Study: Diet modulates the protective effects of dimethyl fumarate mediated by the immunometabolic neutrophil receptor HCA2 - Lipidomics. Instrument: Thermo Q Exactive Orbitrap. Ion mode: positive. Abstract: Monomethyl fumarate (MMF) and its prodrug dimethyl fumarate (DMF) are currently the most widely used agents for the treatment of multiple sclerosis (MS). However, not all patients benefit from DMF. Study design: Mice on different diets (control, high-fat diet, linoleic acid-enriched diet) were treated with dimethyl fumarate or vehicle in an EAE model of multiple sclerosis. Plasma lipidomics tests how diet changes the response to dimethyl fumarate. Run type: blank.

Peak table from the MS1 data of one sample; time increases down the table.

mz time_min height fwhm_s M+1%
744.719 20.35 7.2e4 10 -
624.849 20.35 7.1e4 264 -
645.598 20.35 6.8e4 73 -
371.101 20.35 6.8e4 83 -
766.763 20.35 6.6e4 10 -
788.744 20.35 6.5e4 7 -
978.801 20.35 6.0e4 106 -
661.573 20.35 5.7e4 17 -
317.192 20.35 5.3e4 177 -
683.599 20.35 4.5e4 13 -
465.448 20.35 4.2e4 43 -
579.533 20.35 4.1e4 15 -
578.577 20.35 4.0e4 99 -
862.763 20.35 3.9e4 10 -
623.540 20.35 3.7e4 31 -
708.848 20.35 3.3e4 95 -
951.041 20.35 2.9e4 18 -
575.502 20.38 1.7e5 20 -
488.873 20.38 6.5e4 280 -
1393.070 20.38 5.7e4 16 -
787.842 20.38 5.4e4 181 -
1414.047 20.38 4.8e4 16 82
512.415 20.38 3.5e4 13 -
1141.797 20.38 3.4e4 66 -
1127.779 20.38 2.9e4 13 -
676.923 20.38 2.9e4 32 -
791.828 20.38 2.9e4 9 -
556.443 20.38 2.7e4 230 -
502.889 20.41 5.9e4 298 -
1359.878 20.41 5.9e4 7 -
788.852 20.41 4.7e4 41 -
601.518 20.41 4.6e4 10 -
883.860 20.41 4.3e4 19 -
908.860 20.41 4.0e4 23 -
605.583 20.41 3.8e4 15 -
394.346 20.41 3.2e4 34 -
1020.782 20.41 3.1e4 10 -
494.482 20.41 2.5e4 20 -
905.740 20.43 1.5e5 31 28
918.744 20.43 1.3e5 20 35
894.808 20.43 9.4e4 13 66
1056.819 20.43 9.3e4 123 -
756.720 20.43 8.5e4 10 58
733.870 20.43 6.0e4 183 -
597.896 20.43 5.0e4 281 -
548.474 20.43 4.7e4 17 -
1128.790 20.43 4.1e4 14 -
543.117 20.43 3.1e4 187 -
339.345 20.43 2.8e4 128 -
1660.498 20.45 2.3e5 8 147
605.605 20.45 1.3e5 56 -
1068.879 20.45 1.3e5 8 75
472.903 20.45 5.1e4 264 -
341.108 20.45 4.9e4 83 -
611.104 20.45 4.6e4 83 -
859.814 20.45 4.2e4 9 -
718.734 20.45 4.0e4 25 -
599.502 20.45 3.6e4 10 -
589.535 20.45 3.2e4 11 -
651.571 20.45 2.9e4 14 -
444.930 20.47 1.9e5 330 -
1399.386 20.47 1.7e5 4 32
512.918 20.47 1.7e5 282 -
1397.887 20.47 1.5e5 5 144
1399.885 20.47 1.2e5 5 -
819.730 20.47 1.2e5 9 -
691.672 20.47 1.1e5 7 40
730.896 20.47 9.5e4 228 -
906.827 20.47 8.9e4 158 -
608.878 20.47 8.9e4 224 -
869.561 20.47 8.3e4 9 -
634.639 20.47 7.8e4 22 -
910.814 20.47 7.2e4 104 -
638.864 20.47 7.2e4 163 -
1392.067 20.47 5.7e4 14 -
567.477 20.47 5.2e4 57 -
461.920 20.47 4.7e4 358 -
901.795 20.47 4.6e4 11 -
663.607 20.47 4.5e4 22 -
299.061 20.47 4.3e4 49 -
871.561 20.47 4.2e4 7 -
362.926 20.47 3.9e4 189 -
939.800 20.47 3.6e4 22 -
709.825 20.47 3.2e4 94 -
509.456 20.49 2.7e5 18 35
580.905 20.49 1.9e5 275 -
803.652 20.49 1.4e5 14 60
920.844 20.49 1.2e5 155 -
594.921 20.49 1.0e5 183 -
661.668 20.49 9.8e4 34 -
836.712 20.49 8.8e4 7 -
842.826 20.49 7.7e4 148 -
570.876 20.49 7.4e4 187 -
869.845 20.49 7.2e4 106 -
828.810 20.49 5.7e4 103 -
608.393 20.49 5.7e4 25 -
720.865 20.49 5.6e4 87 -
635.576 20.49 4.5e4 24 -
1192.794 20.49 4.4e4 118 -
881.757 20.49 4.4e4 21 74
1032.772 20.49 3.9e4 76 -
2779.730 20.49 3.9e4 5 -
929.808 20.49 3.6e4 8 -
980.795 20.49 3.3e4 28 -
646.601 20.49 3.2e4 76 -
624.930 20.49 3.1e4 78 -
577.552 20.49 3.1e4 75 -
919.814 20.49 3.0e4 10 -
676.864 20.49 3.0e4 17 -
565.537 20.49 2.5e4 7 -
490.869 20.49 2.5e4 92 -
917.740 20.52 2.0e5 21 -
798.883 20.52 8.1e4 156 -
1042.803 20.52 6.5e4 152 -
384.335 20.52 5.7e4 306 -
893.697 20.52 4.5e4 11 -
371.163 20.52 4.3e4 263 -
529.461 20.52 3.6e4 11 -
852.761 20.52 3.2e4 13 -
522.514 20.52 3.2e4 11 -
584.890 20.52 3.1e4 9 -
1028.834 20.52 3.0e4 7 -
523.452 20.52 2.8e4 41 -
912.784 20.54 3.0e5 20 72
316.188 20.54 2.4e5 310 -
648.893 20.54 1.5e5 275 -
1435.894 20.54 1.3e5 6 -
475.130 20.54 7.5e4 232 -
1437.891 20.54 5.8e4 6 -
876.801 20.54 5.2e4 29 -
948.810 20.54 4.8e4 14 -
633.614 20.54 4.8e4 47 -
941.817 20.54 3.9e4 6 -
745.761 20.54 3.8e4 24 -
1087.823 20.54 3.4e4 14 -
593.568 20.54 2.5e4 8 -
535.471 20.56 2.1e5 14 -
934.858 20.56 8.7e4 96 -
830.670 20.56 8.2e4 12 -
717.731 20.56 7.1e4 17 -
701.660 20.56 6.6e4 19 -
916.796 20.56 4.4e4 14 -
992.817 20.56 4.0e4 103 -
757.667 20.56 3.9e4 19 -
521.490 20.56 3.7e4 88 -
661.644 20.56 3.5e4 44 -
951.850 20.56 3.5e4 124 -
407.141 20.56 3.4e4 60 -
758.734 20.59 1.5e5 6 -
862.777 20.59 1.2e5 8 -
577.518 20.59 7.9e4 20 -
1002.848 20.59 7.2e4 122 -
493.479 20.59 7.0e4 34 -
745.666 20.59 5.6e4 11 -
891.740 20.59 5.1e4 8 -
533.472 20.59 4.4e4 22 -
355.069 20.59 3.9e4 88 -
904.826 20.59 3.6e4 10 -
595.508 20.59 3.6e4 57 -
509.474 20.59 3.4e4 8 -
536.167 20.59 3.4e4 264 -
538.490 20.61 1.7e5 14 21
563.442 20.86 2.8e5 6 -
729.620 20.86 2.8e5 6 -
575.501 20.88 2.5e5 9 -
566.888 20.88 1.9e5 58 -
876.871 20.88 1.9e5 7 -
820.738 20.88 1.8e5 31 -
1693.959 20.88 1.4e5 5 155
784.866 20.90 1.7e5 56 -
1732.467 20.90 1.6e5 5 114
931.757 20.90 1.4e5 7 -
2173.569 20.90 1.4e5 7 -
782.723 20.90 1.2e5 31 63
817.797 20.90 9.0e4 8 -
458.944 20.90 8.9e4 55 -
795.725 20.90 8.4e4 38 -
461.919 20.90 7.0e4 53 -
1770.974 20.92 1.3e5 5 -
1730.964 20.92 1.3e5 7 150
813.693 20.92 1.2e5 16 -
857.698 20.92 1.1e5 7 -
832.688 20.92 1.1e5 7 -
838.836 20.92 9.1e4 55 -
787.677 20.92 8.9e4 20 -
2109.605 20.94 2.4e5 7 -
1769.479 20.94 1.8e5 4 105
1017.848 20.94 1.4e5 8 74
685.435 20.94 9.7e4 32 -
551.482 20.94 6.6e4 12 -
2238.595 20.97 3.1e5 6 -
1805.987 20.97 1.7e5 6 119
1805.487 20.97 1.6e5 8 127
910.811 20.97 6.9e4 8 -
607.544 20.97 6.2e4 32 -
589.517 20.97 5.5e4 7 -
883.711 20.97 5.1e4 6 -
793.709 20.97 4.4e4 9 -
633.636 20.99 1.8e5 56 54
2179.627 20.99 1.5e5 8 154
